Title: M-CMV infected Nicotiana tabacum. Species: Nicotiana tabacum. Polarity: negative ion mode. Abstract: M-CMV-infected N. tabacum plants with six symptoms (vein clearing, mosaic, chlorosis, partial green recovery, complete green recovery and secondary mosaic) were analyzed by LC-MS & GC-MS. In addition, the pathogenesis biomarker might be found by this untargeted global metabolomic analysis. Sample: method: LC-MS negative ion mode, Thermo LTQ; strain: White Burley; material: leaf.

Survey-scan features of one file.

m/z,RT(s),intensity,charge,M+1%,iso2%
250.8,145,1.9e3,1,26,-
429.0,145,1.1e3,-,-,-
375.0,146,8.1e2,-,-,-
383.2,146,7.3e2,-,-,-
82.0,146,6.5e2,-,-,-
586.1,146,6.5e2,-,-,-
441.3,146,1.9e3,-,-,-
281.2,146,1.5e3,-,-,-
563.3,146,8.7e2,-,-,-
446.5,146,8.0e2,-,-,-
486.2,147,1.5e3,1,35,-
433.2,147,1.3e3,-,-,-
307.2,147,9.4e2,-,-,-
399.0,147,7.7e2,-,-,-
434.2,147,7.0e2,-,-,-
262.5,147,7.9e2,-,-,-
400.9,147,7.4e2,-,-,-
436.1,147,7.3e2,-,-,-
462.7,147,6.6e2,-,-,-
263.3,148,2.1e3,-,-,-
537.4,148,1.0e3,-,-,-
280.5,148,7.6e2,-,-,-
545.1,148,6.9e2,-,-,-
266.3,148,6.8e2,-,-,-
686.3,148,6.4e2,-,-,-
420.4,148,1.2e3,-,-,-
367.2,148,1.2e3,-,-,-
515.0,149,3.8e3,-,-,-
509.3,149,1.7e3,-,-,-
221.0,149,1.4e3,-,-,-
431.3,149,1.3e3,-,-,-
235.1,149,9.1e2,-,-,-
547.1,149,8.4e2,-,-,-
428.6,149,7.4e2,-,-,-
361.3,149,1.3e3,-,-,-
514.4,149,1.3e3,-,-,-
317.8,149,7.2e2,-,-,-
349.1,150,3.5e3,1,22,-
320.1,150,1.0e3,-,-,-
272.3,150,8.7e2,-,-,-
